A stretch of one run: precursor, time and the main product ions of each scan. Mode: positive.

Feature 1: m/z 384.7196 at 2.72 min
110.0640=0.23
129.1031=0.68
130.0882=0.35
136.0760=0.80
147.1135=0.32
155.0821=1.00
159.0765=0.25
159.1142=0.24
173.0932=0.78
183.0755=0.47
183.1497=0.64
185.0909=0.26
201.0867=0.22
208.1099=0.24
211.1478=0.49
213.1250=0.21
217.0731=0.22
226.1542=0.24
240.1381=0.24
244.1679=0.74
245.1645=0.21
258.1497=0.22
296.1358=0.21
297.2043=0.27
313.1940=0.21
325.1918=0.61
358.2089=0.60
359.2454=0.24

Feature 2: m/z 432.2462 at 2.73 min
101.0700=0.46
102.0559=0.20
113.0704=0.25
115.0883=0.51
129.1032=1.00
136.0749=0.33
141.1037=0.27
147.1129=0.20
157.1009=0.22
159.1123=0.38
160.1200=0.20
183.1135=0.48
187.1385=0.23
199.1108=0.30
200.1345=0.19
217.1178=0.26
226.1196=0.23
226.1564=0.27
227.1054=0.42
228.1367=0.61
229.1219=0.43
229.1534=0.28
244.1276=0.27
252.8654=0.24
255.1069=0.18
310.1779=0.22
333.1411=0.21
341.1805=0.27

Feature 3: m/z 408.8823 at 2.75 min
110.0731=0.44
115.0844=0.64
116.0714=0.37
127.0873=0.70
129.1024=0.50
150.0757=0.23
155.0813=0.37
166.0899=0.26
170.0921=0.26
173.1308=0.29
176.0853=0.25
199.0717=0.39
203.1032=0.34
213.1235=0.47
217.0865=1.00
218.0821=0.39
231.1144=0.33
237.0195=0.24
267.1151=0.49
275.1306=0.30
277.1215=0.28
297.1196=0.26
300.9327=0.25
307.0956=0.25
325.2154=0.25
349.0332=0.24
352.8842=0.27
369.1208=0.24

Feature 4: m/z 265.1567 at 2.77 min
93.0474=0.28
97.9689=0.27
119.0529=0.27
120.0807=1.00
121.0634=0.28
121.0851=0.31
122.0487=0.34
122.0750=0.31
124.0865=0.27
125.9847=0.26
134.9422=0.34
136.0518=0.33
149.0753=0.27
151.0451=0.25
154.0835=0.28
175.1221=0.41
176.0906=0.28
186.0303=0.28
193.0194=0.29
204.0558=0.26
204.9666=0.31
207.1320=0.26
209.0972=0.42
234.9528=0.26
235.9605=0.28
248.9438=0.30
251.0584=0.27
260.0875=0.28

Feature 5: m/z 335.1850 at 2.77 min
102.0535=0.42
110.0722=0.74
120.0667=0.68
124.0867=0.50
127.0855=0.43
129.1014=1.00
136.0766=0.53
143.0813=0.61
145.0592=0.48
147.1129=0.54
155.0782=0.46
176.1355=0.36
186.9291=0.35
204.1156=0.35
206.0793=0.37
209.1035=0.46
214.1246=0.37
235.1216=0.61
237.0954=0.53
263.1103=0.42
264.1030=0.53
270.1260=0.37
280.1180=0.37
281.1278=0.96
282.1286=0.36
294.9122=0.36
320.1394=0.41
329.0995=0.41

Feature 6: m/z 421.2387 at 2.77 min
98.0635=0.28
120.0803=0.68
127.0862=1.00
130.0877=0.28
155.0800=0.37
173.1294=0.28
182.0829=0.44
191.1182=0.34
195.1154=0.25
230.1515=0.25
239.1419=0.51
241.1275=0.24
243.1401=0.33
244.1382=0.33
244.1661=0.30
254.1628=0.32
285.1445=0.39
309.1847=0.26
316.1454=0.25
328.0966=0.40
333.0866=0.25
341.2002=0.27
346.1317=0.29
350.8649=0.25
361.2104=0.26
364.1250=0.25
369.0749=0.27
397.1326=0.28

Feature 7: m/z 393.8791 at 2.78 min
101.1121=0.30
120.0822=0.70
129.1024=1.00
136.0786=0.63
167.0831=0.32
173.1252=0.31
185.0679=0.33
203.1026=0.43
203.1414=0.61
207.1407=0.31
231.1020=0.41
236.1453=0.31
251.1059=0.81
274.1663=0.29
278.0367=0.32
290.1761=0.32
317.2327=0.35
318.0450=0.32
320.8978=0.35
332.9232=0.29
347.1647=0.78
349.1522=0.31
353.6702=0.29
354.1756=0.29
359.1142=0.30
361.1802=0.37
363.1849=0.46
365.1918=0.31

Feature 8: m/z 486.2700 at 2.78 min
127.0839=0.47
129.1055=0.42
132.0929=0.29
155.0836=0.81
215.1410=0.60
217.1237=0.32
228.1360=0.69
229.1555=1.00
231.0993=0.28
244.1281=0.42
245.1151=0.37
246.1457=0.43
294.8989=0.28
323.1729=0.29
324.2076=0.30
330.1582=0.36
330.9299=0.34
341.3460=0.28
342.1491=0.32
356.1522=0.29
372.1630=0.40
391.7334=0.28
391.8359=0.28
392.2181=0.29
409.7361=0.29
439.1547=0.29
458.0762=0.29
458.9967=0.29

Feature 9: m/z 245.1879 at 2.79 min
97.0335=0.42
102.0922=0.34
102.9535=0.39
110.0591=0.32
110.0737=0.35
120.0822=0.63
129.1043=1.00
132.9291=0.37
136.0077=0.39
139.0911=0.47
152.1135=0.40
153.9624=0.38
155.1178=0.36
157.0298=0.34
162.0092=0.38
162.0675=0.40
168.1046=0.38
173.0561=0.44
174.0603=0.32
190.0777=0.32
192.9475=0.34
195.0506=0.35
201.9688=0.40
203.9196=0.38
208.0324=0.45
215.0721=0.35
220.0300=0.34
234.0354=0.38

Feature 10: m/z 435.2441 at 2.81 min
110.0713=0.08
129.1033=0.24
136.0738=0.08
140.0701=0.14
158.0824=0.10
167.0809=0.11
168.0688=0.12
169.0993=0.13
170.0494=0.07
171.1125=0.08
180.0984=0.07
185.0947=0.13
187.0720=0.09
203.1043=1.00
204.1065=0.08
231.0989=0.89
232.1065=0.16
240.1366=0.08
244.1668=0.27
282.1811=0.09
303.1474=0.11
319.1142=0.11
325.1873=0.42
358.2116=0.16
359.2112=0.10
368.2266=0.08
369.7226=0.07
396.2224=0.08

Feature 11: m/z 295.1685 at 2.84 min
91.0555=0.14
107.0514=0.05
109.0696=0.05
115.0852=0.06
119.0491=0.21
120.0797=0.05
127.0884=0.05
129.1003=0.15
130.0650=0.09
136.0755=1.00
137.0792=0.12
145.0305=0.06
147.1146=0.10
149.0388=0.05
152.0693=0.05
155.1211=0.05
166.0645=0.05
185.9055=0.06
190.1181=0.05
208.0726=0.08
209.0702=0.05
230.9251=0.05
241.1337=0.07
244.0755=0.05
257.0378=0.06
262.9294=0.06
269.9265=0.06
286.8868=0.05

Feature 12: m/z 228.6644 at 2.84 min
93.0466=0.13
101.0921=0.12
115.0897=0.16
129.1021=1.00
132.9635=0.11
134.9398=0.17
141.1122=0.13
143.0504=0.11
153.9921=0.15
155.1005=0.11
162.9377=0.10
165.9261=0.10
167.1100=0.10
168.1278=0.14
170.0703=0.12
177.9654=0.11
181.1420=0.11
182.8975=0.10
183.1512=0.25
186.9645=0.19
197.1333=0.14
198.0313=0.11
204.9780=0.11
210.9822=0.10
211.9315=0.10
212.9214=0.15
215.9515=0.10
224.1109=0.10

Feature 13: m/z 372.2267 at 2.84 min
110.0692=0.11
124.0421=0.13
127.0873=0.15
129.1031=0.47
136.0760=0.16
154.0761=0.09
158.0933=0.18
169.1331=0.11
171.1092=0.14
183.1167=0.14
187.1066=0.13
195.0668=0.10
197.1274=0.15
198.1091=0.10
200.1430=0.13
215.1398=1.00
216.1452=0.13
229.1159=0.13
237.1299=0.14
240.1384=0.12
244.0402=0.10
246.0757=0.09
246.1194=0.10
262.1235=0.10
268.1267=0.14
272.1742=0.12
312.1277=0.09
313.0883=0.10

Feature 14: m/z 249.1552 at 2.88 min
102.1051=0.12
110.0257=0.20
110.0759=0.14
113.1071=0.47
120.0812=0.21
129.1031=1.00
131.1180=0.15
133.0485=0.13
139.0871=0.23
141.1021=0.20
144.0901=0.14
151.0647=0.13
156.1007=0.16
157.1146=0.16
157.1328=0.12
168.1226=0.13
177.0771=0.12
187.0769=0.13
190.9265=0.13
194.9709=0.13
195.1105=0.22
205.0985=0.19
213.1258=0.13
220.9076=0.12
226.1624=0.12
234.0506=0.14
240.1372=0.32
243.1698=0.20

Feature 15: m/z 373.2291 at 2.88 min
120.0819=0.13
129.1028=1.00
130.1094=0.11
132.1027=0.12
156.1020=0.11
183.1131=0.10
184.0983=0.12
201.1241=1.00
202.1244=0.12
213.0850=0.14
215.1407=0.30
240.1344=0.47
241.1208=0.11
251.1636=0.17
254.0821=0.09
257.0824=0.09
258.1445=0.16
260.2008=0.22
278.1528=0.10
279.0132=0.09
285.1501=0.10
315.7117=0.14
316.2137=0.13
316.2374=0.12
353.2195=0.14
354.8827=0.12
365.2105=0.10
371.2328=0.17

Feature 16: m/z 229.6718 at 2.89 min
103.0484=0.30
110.0674=0.29
111.0761=0.32
112.0052=0.29
115.0886=0.33
116.0707=0.27
118.9443=0.29
125.9870=0.27
128.9480=0.35
129.1010=1.00
138.1327=0.31
141.1051=0.39
153.1043=0.34
156.0786=0.28
158.9707=0.27
161.9079=0.30
165.0377=0.39
171.1085=0.27
173.9351=0.31
174.8858=0.32
176.1012=0.33
181.1308=0.37
182.9325=0.27
191.0915=0.27
191.9481=0.27
197.1081=0.27
200.9532=0.29
201.9490=0.30

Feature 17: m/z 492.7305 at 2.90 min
129.1040=0.48
157.0946=0.55
186.0855=0.77
187.1422=0.70
196.1537=0.42
203.1067=0.46
212.1035=0.56
215.1379=0.51
217.1223=0.52
229.1210=0.60
231.0988=1.00
277.1248=0.56
322.1469=0.42
343.1633=0.42
345.6949=0.47
373.7927=0.51
396.2249=0.44
397.1088=0.45
403.1959=0.45
418.1461=0.44
423.7278=0.47
425.1588=0.43
462.9106=0.44
467.2756=0.46
480.1315=0.44
486.1903=0.46
490.7329=0.59
490.7839=0.44

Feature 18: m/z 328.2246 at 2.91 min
103.0531=0.23
110.0704=0.19
120.0816=1.00
121.0836=0.16
129.1028=0.17
136.0756=0.12
140.0798=0.17
147.0797=0.12
158.0465=0.10
158.0815=0.11
185.0219=0.13
209.0412=0.11
214.0518=0.16
223.0515=0.11
223.1198=0.10
226.9112=0.12
229.1592=0.27
230.0639=0.11
234.9375=0.10
242.0803=0.14
249.1322=0.11
251.8695=0.12
253.1028=0.11
254.0853=0.11
265.1737=0.10
269.2076=0.11
321.2259=0.11
325.0503=0.11

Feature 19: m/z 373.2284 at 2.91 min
110.0720=0.38
115.0865=0.19
120.0830=0.32
129.1020=1.00
157.1018=0.35
185.1275=0.31
195.0765=0.19
201.1228=0.41
202.1236=0.18
209.0543=0.19
215.1390=0.24
226.1354=0.19
229.1171=0.26
245.1244=0.20
251.1688=0.19
256.1515=0.20
260.1100=0.20
261.1942=0.29
279.7750=0.22
282.0866=0.20
301.0916=0.19
307.7027=0.19
321.2188=0.20
323.1872=0.21
345.6542=0.19
354.8885=0.27
365.0408=0.19
365.2213=0.20

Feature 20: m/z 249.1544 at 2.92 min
103.0545=0.24
109.0592=0.23
110.0236=0.31
115.0865=0.23
120.0815=0.50
129.1037=1.00
138.0696=0.24
148.9441=0.25
161.9839=0.27
165.9261=0.22
170.0532=0.23
171.0825=0.28
174.0813=0.25
174.1470=0.23
176.0642=0.27
183.0806=0.22
190.9375=0.29
195.0914=0.34
199.0743=0.22
209.0930=0.25
209.9313=0.28
219.1069=0.23
223.1555=0.22
224.0423=0.23
229.0448=0.22
230.9385=0.43
234.1012=0.27
243.0443=0.23

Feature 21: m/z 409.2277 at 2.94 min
120.0828=0.27
129.1050=1.00
132.0979=0.36
141.1004=0.35
166.0887=0.35
171.0773=0.38
173.0925=0.33
189.0857=0.38
200.1402=0.34
201.1212=0.31
205.1234=0.27
209.1066=0.59
224.1109=0.27
229.1507=0.54
244.1346=0.30
268.1409=0.38
299.1126=0.35
317.0945=0.28
323.2073=0.30
335.6769=0.27
345.1253=0.28
357.2422=0.31
362.1226=0.28
362.8804=0.28
366.4186=0.28
373.7119=0.27
374.8747=0.27
407.1293=0.28

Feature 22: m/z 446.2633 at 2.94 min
110.0737=0.75
116.0741=0.43
129.1014=1.00
130.0877=0.44
130.1070=0.53
147.0773=0.46
157.0958=0.62
159.0715=0.45
173.1239=0.62
183.1110=0.56
185.0923=0.57
200.1416=0.47
201.0930=0.44
201.1239=0.77
203.1030=0.51
211.1412=0.47
216.0997=0.64
217.0828=0.79
217.1212=0.51
218.1190=0.49
219.1422=0.45
231.1736=0.62
243.1312=0.42
254.1186=0.48
256.1320=0.44
276.1495=0.50
297.1556=0.62
317.1618=0.48

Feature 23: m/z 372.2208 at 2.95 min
99.0593=0.11
116.0652=0.14
120.0804=0.13
128.1086=0.13
129.1031=0.91
130.1070=0.11
136.0774=0.29
173.1294=1.00
185.0560=0.15
186.1264=0.25
187.1449=0.12
197.0998=0.11
201.1247=0.17
215.1402=0.17
226.1550=0.17
229.1574=0.60
231.0678=0.12
240.1362=0.20
251.1538=0.10
260.2039=0.17
263.1553=0.15
274.1049=0.14
274.1577=0.10
294.1255=0.10
297.1593=0.11
298.1549=0.11
315.1696=0.13
317.1051=0.15

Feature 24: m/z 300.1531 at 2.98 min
110.0709=0.52
120.0539=0.29
120.0818=0.63
129.1043=0.82
136.0757=0.98
140.0833=0.47
146.0725=0.62
147.1117=0.57
152.1429=0.43
172.0313=0.32
184.7892=0.29
197.1051=1.00
198.1097=0.60
200.0712=0.34
203.9223=0.29
209.0728=0.29
214.1293=0.67
217.0973=0.48
218.0977=0.32
221.1147=0.32
228.9815=0.31
240.1489=0.29
242.1025=0.32
259.1085=0.95
260.2031=0.31
272.1053=0.30
278.0566=0.30
283.1118=0.48

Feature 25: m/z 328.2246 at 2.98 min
100.0741=0.34
120.0821=0.44
128.9823=0.28
136.0772=0.56
151.0892=0.29
165.0556=0.41
172.0757=0.35
175.1201=0.38
178.0636=0.26
181.0295=0.34
191.0585=0.32
195.0848=0.27
208.1731=0.30
212.1640=0.27
215.1399=1.00
218.0888=0.29
224.0792=0.29
225.1369=0.32
229.0327=0.29
229.1543=0.41
233.0470=0.28
242.9233=0.27
263.1101=0.30
263.9078=0.29
265.9067=0.29
269.0934=0.27
287.0925=0.27
307.1514=0.28

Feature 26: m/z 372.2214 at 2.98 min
110.0695=0.25
115.0886=0.23
120.0826=0.55
127.0503=0.20
129.1023=0.95
132.1021=0.18
136.0770=0.55
143.1212=0.33
147.1135=0.20
166.0899=0.23
167.0907=0.24
173.1290=1.00
174.1318=0.19
187.1433=0.31
215.1383=0.22
220.0831=0.18
227.1172=0.23
229.1560=0.33
247.1321=0.18
251.1528=0.25
277.1414=0.19
282.1201=0.18
286.1434=0.26
297.1642=0.18
329.8943=0.18
332.1284=0.18
336.8748=0.19
343.1316=0.21

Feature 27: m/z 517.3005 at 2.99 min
120.0814=0.30
129.1032=0.66
132.1009=0.32
159.1116=0.26
169.0596=0.25
173.1300=0.29
181.0585=0.28
183.1192=0.32
185.0504=0.36
186.0894=0.64
187.1079=0.28
201.1239=0.33
211.1430=0.29
217.0790=0.30
227.1031=0.29
244.1649=0.27
251.1600=0.28
252.0989=0.42
259.1416=0.41
269.1257=1.00
270.1337=0.29
283.1375=0.35
287.1360=0.95
297.1620=0.29
302.1665=0.24
324.1739=0.32
340.1997=0.37
422.7411=0.25

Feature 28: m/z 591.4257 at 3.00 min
116.1082=0.39
129.1013=0.20
132.1044=0.22
158.1195=0.78
187.1076=0.25
210.0351=0.14
215.1426=0.17
216.1475=0.21
226.1195=0.20
228.1391=0.18
229.1171=0.19
229.1502=0.13
285.1534=0.14
308.1462=0.19
361.1424=0.24
362.6719=0.15
367.6998=0.14
372.8429=0.13
399.6949=0.15
434.3118=0.15
483.5609=0.14
530.7812=0.15
547.1997=0.14
569.7898=0.14
573.4189=0.19
574.4143=0.20
589.3188=0.14
591.4229=1.00

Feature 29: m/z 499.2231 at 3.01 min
103.0585=0.14
110.0716=0.25
120.0819=0.35
123.0445=0.14
127.0867=0.40
129.0731=0.15
129.1023=0.16
152.1478=0.16
155.0834=0.20
167.0829=0.18
182.0823=0.15
197.1277=0.17
225.1250=0.16
231.1671=0.19
250.1573=0.14
279.1353=1.00
280.1357=0.22
312.1172=0.13
327.1744=0.14
336.1561=0.24
337.1581=0.17
348.1080=0.13
392.7109=0.13
426.2181=0.16
455.6600=0.14
464.1833=0.16
471.7562=0.13
483.2239=0.14

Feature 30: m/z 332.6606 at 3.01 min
107.0490=0.56
110.0711=0.61
120.0802=0.33
129.1034=1.00
136.0771=0.80
137.0814=0.48
156.0768=0.64
166.0594=0.35
167.0663=0.35
169.1305=0.39
191.0835=0.48
195.0801=0.47
195.1599=0.33
206.0508=0.35
217.1303=0.40
226.1145=0.43
227.0702=0.34
235.1253=0.72
237.1261=0.50
238.1238=0.49
251.1030=1.00
253.1313=0.37
275.3419=0.36
278.1584=0.68
291.0786=0.37
291.8839=0.33
292.9150=0.33
309.1042=0.35

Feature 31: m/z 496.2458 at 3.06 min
91.0512=0.10
115.0511=0.14
129.1037=0.16
132.1021=0.17
136.0758=1.00
137.0796=0.12
157.0614=0.11
157.0997=0.12
157.1371=0.11
174.0901=0.17
182.0846=0.10
185.0563=0.14
185.0950=0.10
197.1335=0.09
202.0844=0.33
203.0917=0.12
213.1152=0.10
231.1700=0.12
233.0939=0.10
239.1559=0.10
240.1449=0.10
268.1453=0.21
286.1546=0.17
295.1650=0.10
320.1284=0.21
326.1672=0.09
399.2404=0.18
405.1805=0.11

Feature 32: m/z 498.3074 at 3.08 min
120.0803=0.49
126.0562=0.51
129.1011=0.89
136.0754=1.00
177.1018=0.38
187.0872=0.41
187.1177=0.29
229.1538=0.32
231.1682=0.52
241.1527=0.43
242.1547=0.45
264.0665=0.30
295.1687=0.29
320.1211=0.42
324.1324=0.29
340.1351=0.39
341.1606=0.31
343.2238=0.30
345.0994=0.31
355.0826=0.35
364.1996=0.38
365.1346=0.31
377.1864=0.30
387.1853=0.36
389.2047=0.29
396.6806=0.29
399.2378=0.49
498.3102=0.62

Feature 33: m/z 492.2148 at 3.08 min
110.0721=1.00
115.0886=0.46
129.1037=0.98
136.0766=0.74
166.0843=0.58
171.0751=0.92
180.1117=0.60
187.1504=0.64
188.1018=0.46
191.0869=0.78
195.0320=0.65
215.1401=0.63
219.0782=0.61
227.1138=0.56
228.1343=0.72
231.0958=0.58
253.1263=0.64
263.1389=0.98
267.1350=0.67
277.1252=0.47
282.1245=0.54
301.3748=0.49
307.1862=0.46
324.8351=0.47
326.1384=0.53
372.3320=0.48
409.0571=0.46
471.1685=0.61

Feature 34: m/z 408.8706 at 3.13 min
110.0726=0.63
120.0812=0.80
129.1034=1.00
136.0763=0.49
139.0934=0.46
143.1162=0.64
181.0843=0.60
187.1110=0.76
188.0736=0.87
205.0977=0.58
215.1469=0.52
227.1009=0.51
249.1311=0.50
251.0999=0.70
279.1746=0.46
288.8690=0.61
290.1219=0.75
297.1353=0.48
310.1513=0.52
328.1594=0.48
329.0670=0.51
341.2304=0.48
378.6605=0.63
387.1501=0.48
388.6631=0.50
390.2020=0.47
394.7051=0.46
404.6868=0.55

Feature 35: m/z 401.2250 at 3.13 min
110.0734=0.27
120.0816=0.54
129.1045=0.78
132.0889=0.26
136.0758=0.47
140.0339=0.26
143.1194=0.28
170.1233=0.26
171.1117=0.55
173.1298=0.46
185.1626=0.29
187.1095=0.33
189.1229=0.37
199.0745=0.35
201.1236=0.85
213.1588=0.34
215.1414=1.00
241.0905=0.42
242.1138=0.59
244.1035=0.61
245.0801=0.50
253.1535=0.27
263.0455=0.27
267.1088=0.34
290.1310=0.40
302.1458=0.50
364.1934=0.26
368.6697=0.28

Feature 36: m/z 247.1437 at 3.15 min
107.0463=0.58
119.9601=0.47
120.0827=0.80
131.0747=0.49
134.1066=0.53
143.1202=0.99
153.9797=0.59
158.0340=0.50
166.0722=0.46
167.0405=1.00
177.0519=0.54
177.9229=0.48
178.0397=0.46
184.9759=0.50
186.0086=0.46
190.9292=0.50
192.0170=0.46
200.9491=0.46
215.0254=0.46
222.0541=0.47
222.9474=0.60
224.1734=0.46
225.1041=0.53
228.9123=0.65
229.0086=0.50
230.9342=0.65
232.1030=0.54
239.9392=0.55

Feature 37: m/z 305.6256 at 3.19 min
102.0534=0.54
110.0706=0.71
120.0835=1.00
130.0512=0.51
136.0743=0.72
159.0614=0.35
202.0763=0.36
217.1288=0.32
220.0388=0.36
222.0717=0.36
224.0632=0.32
227.9011=0.35
229.1533=0.50
233.1351=0.36
240.1335=0.49
243.9605=0.33
245.8978=0.33
247.1071=0.35
250.1101=0.51
253.0965=0.36
256.0050=0.49
263.9061=0.46
267.1020=0.64
269.0432=0.43
285.1188=0.67
286.1173=0.69
299.0951=0.36
303.1222=0.36

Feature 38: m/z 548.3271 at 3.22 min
140.0786=0.28
159.0891=0.28
187.0706=0.27
197.1333=0.48
199.1805=1.00
201.0845=0.33
215.1402=0.72
227.1782=0.78
251.1057=0.42
258.1174=0.28
302.1377=0.79
304.1155=0.28
325.1890=0.42
345.1327=0.28
358.2322=0.27
389.2008=0.28
398.1830=0.29
409.6918=0.29
419.1845=0.28
426.2058=0.31
432.6602=0.30
434.7574=0.32
468.2602=0.27
473.7121=0.31
488.2198=0.34
529.3129=0.34
537.2869=0.28
539.8290=0.30

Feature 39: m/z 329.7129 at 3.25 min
97.9926=0.18
110.0714=0.17
120.0817=1.00
129.1031=0.73
130.0661=0.17
132.1013=0.33
136.0771=0.39
137.0860=0.19
150.0854=0.17
173.0772=0.17
173.1275=0.27
203.1301=0.17
205.0939=0.17
208.0898=0.21
213.0920=0.18
222.9267=0.22
226.1803=0.19
227.1040=0.17
232.0697=0.18
241.1492=0.36
244.0805=0.17
256.1197=0.19
269.0803=0.19
274.1148=0.17
277.1812=0.18
286.9003=0.22
321.0868=0.17
323.0798=0.21

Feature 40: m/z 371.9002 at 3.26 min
120.0812=0.15
129.1006=0.27
136.0782=0.26
141.1059=0.19
143.1187=1.00
144.1253=0.13
157.1119=0.10
157.1339=0.12
169.0960=0.18
169.1350=0.09
171.1131=0.17
172.1181=0.11
181.0644=0.13
184.1134=0.07
215.1398=0.13
217.0835=0.12
229.1548=0.11
233.1296=0.23
253.1673=0.11
261.1231=0.13
277.1149=0.08
292.1680=0.13
298.2046=0.13
317.2221=0.07
330.1112=0.09
354.2103=0.11
356.8907=0.08
364.2290=0.09

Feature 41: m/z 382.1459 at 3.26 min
107.0875=0.44
110.0742=0.98
120.0818=0.89
127.0862=0.65
129.1012=0.78
141.0697=0.45
142.1228=0.84
143.1194=0.78
178.0874=0.50
187.0574=0.44
187.1460=1.00
188.9161=0.48
197.0999=0.50
200.0459=0.59
201.0721=0.74
206.0796=0.45
208.0870=0.43
212.1053=0.44
213.0629=0.74
229.0508=0.53
231.0733=0.64
231.1241=0.53
240.1253=0.47
241.1090=0.47
245.0835=0.44
259.0749=0.56
272.1086=0.49
284.1696=0.43

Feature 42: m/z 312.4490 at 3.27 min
110.0714=0.63
112.0879=0.56
129.1031=0.92
131.0702=0.41
155.0792=0.29
156.0799=0.60
157.1111=0.43
159.0636=0.31
183.1468=0.38
187.0726=0.53
187.1504=0.31
211.1429=0.33
212.1285=0.38
214.9174=0.46
226.1756=0.32
232.9294=0.37
242.2026=0.50
251.9042=0.33
256.8719=0.37
260.9323=0.36
264.0989=0.32
269.9297=0.31
270.1982=1.00
276.9051=0.31
278.9086=0.37
288.9323=0.37
294.9188=0.33
304.1348=0.31

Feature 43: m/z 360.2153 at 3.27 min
103.0525=0.26
113.0777=0.18
120.0828=0.38
125.0683=0.17
136.0780=0.28
138.0984=0.19
141.1037=0.43
155.0815=0.29
156.0761=0.19
156.1021=0.29
160.0570=0.19
166.0918=0.20
182.0856=0.18
183.1125=0.19
184.0964=0.40
193.1091=0.18
193.9496=0.19
194.0948=0.19
195.1117=0.27
201.1254=1.00
202.1251=0.23
212.9235=0.19
247.0369=0.19
254.1582=0.29
284.8880=0.28
310.1022=0.20
313.2406=0.23
355.6529=0.21

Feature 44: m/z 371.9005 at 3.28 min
129.1040=0.38
130.0868=0.33
136.0779=0.34
141.1004=0.37
143.1181=1.00
144.1227=0.26
157.1341=0.85
167.0894=0.29
171.0695=0.23
171.1166=0.34
181.0629=0.27
185.1313=0.58
187.0850=0.33
192.1522=0.23
197.1310=0.31
215.1404=0.80
226.1624=0.26
229.1582=0.49
233.1296=0.30
243.1362=0.30
253.1658=0.37
261.1264=0.24
292.1735=0.33
297.1436=0.24
329.2115=0.23
355.2251=0.23
357.2556=0.25
359.1670=0.24

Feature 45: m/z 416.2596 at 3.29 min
110.0751=0.73
120.0801=0.91
129.1024=0.79
136.0760=0.87
143.1197=0.63
156.0787=0.99
160.0981=0.72
171.1202=0.46
173.1284=1.00
183.1167=0.47
201.1253=0.80
219.1355=0.60
233.1320=0.44
233.1540=0.48
247.1339=0.86
285.1555=0.54
290.0948=0.48
302.8866=0.43
303.0632=0.52
313.1024=0.58
316.1313=0.51
319.8897=0.44
320.7517=0.57
331.2404=0.49
363.6505=0.46
370.0773=0.46
383.2837=0.68
402.2015=0.63

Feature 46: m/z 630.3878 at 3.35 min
129.1038=0.33
145.0521=0.18
203.1372=0.27
228.1366=0.23
229.1573=0.28
240.1463=0.23
258.1477=0.30
281.1464=0.28
286.1402=0.24
287.1689=0.21
297.1575=0.29
315.1690=1.00
316.1719=0.22
351.2057=0.25
353.2145=0.22
371.2275=0.17
382.2538=0.18
383.2293=0.20
387.1557=0.18
398.2161=0.19
400.2576=0.44
401.2623=0.25
402.1600=0.20
410.2441=0.48
428.2536=0.68
433.1447=0.18
513.3397=0.26
630.3867=0.18

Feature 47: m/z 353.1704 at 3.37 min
110.0694=0.24
113.0725=0.31
120.0819=1.00
121.0832=0.14
155.0969=0.12
159.0760=0.12
159.0917=0.15
160.0451=0.42
162.0368=0.26
195.0883=0.23
225.0982=0.19
231.1120=0.12
244.7787=0.13
250.1185=0.11
260.1265=0.11
269.1162=0.11
273.0910=0.11
285.1333=0.15
297.1333=0.16
299.1383=0.16
300.0944=0.14
312.9088=0.14
315.1389=0.15
316.1331=0.24
326.1386=0.36
339.1986=0.11
343.6775=0.11
344.1479=0.20

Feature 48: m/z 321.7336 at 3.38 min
84.0799=0.13
97.9926=0.15
120.0808=0.38
129.1015=0.34
130.0882=0.56
143.1181=1.00
144.1246=0.14
147.1137=0.24
167.1177=0.13
169.0503=0.14
185.0679=0.13
185.1618=0.30
199.1809=0.51
227.1750=0.26
228.1795=0.30
229.1532=0.12
238.7354=0.18
246.1845=0.54
247.1899=0.24
264.1021=0.15
280.8779=0.14
294.9247=0.18
296.9132=0.33
297.0784=0.15
297.1354=0.17
298.9233=0.13
299.8979=0.14
300.0461=0.15

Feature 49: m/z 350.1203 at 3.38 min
110.0727=0.34
114.0371=0.70
120.0810=0.42
142.0354=0.15
149.0684=0.10
160.0436=1.00
161.0476=0.16
166.0081=0.09
190.0969=0.15
191.0809=0.21
195.0893=0.11
221.9946=0.10
223.0396=0.10
243.1126=0.09
258.1461=0.10
262.0717=0.10
270.9238=0.15
274.1412=0.12
276.0954=0.09
291.9043=0.09
301.9141=0.10
309.0132=0.09
310.0532=0.09
313.0893=0.10
314.1434=0.12
326.1367=0.12
327.1528=0.09
330.6502=0.11

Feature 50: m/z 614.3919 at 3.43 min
112.0852=0.22
120.0814=0.36
129.1022=0.62
132.1052=0.23
157.1385=0.41
185.1304=0.67
189.1240=0.31
200.1322=0.31
215.1394=0.28
229.1579=0.35
252.1317=0.23
313.1919=0.36
320.0962=0.23
341.1916=0.27
356.2417=0.27
370.2169=0.44
384.2254=1.00
385.2287=0.30
412.2606=0.29
423.7196=0.27
430.2701=0.22
434.7781=0.23
450.6692=0.23
457.6887=0.22
506.0486=0.26
512.6693=0.26
534.1086=0.24
561.2836=0.28

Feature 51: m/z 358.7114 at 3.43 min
102.0528=0.22
110.0737=0.21
111.0908=0.22
115.0878=0.29
120.0786=0.46
129.0728=0.22
132.1066=0.21
162.0421=0.21
173.1289=1.00
185.1031=0.27
200.1909=0.21
214.1158=0.22
237.1339=0.27
242.0958=0.26
251.0805=0.23
254.1635=0.47
259.1736=0.22
269.1521=0.21
277.7945=0.28
288.8893=0.21
300.0875=0.29
307.1165=0.22
320.8953=0.22
331.1570=0.23
331.8854=0.21
332.6545=0.23
334.1226=0.23
355.1241=0.26

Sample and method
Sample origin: Homo sapiens
Acquired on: maXis
Study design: Longitudinal sputum samples from a single cystic fibrosis patient over about four years, covering four pulmonary exacerbation events. The study asks whether lipids and other metabolites track exacerbation, treatment and stable states in this individual.
Extract: ethyl acetate then methanol
Method: maXis qTOF, positive mode
Material: sputum
Clinical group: cystic fibrosis
Project: 4y longitudinal
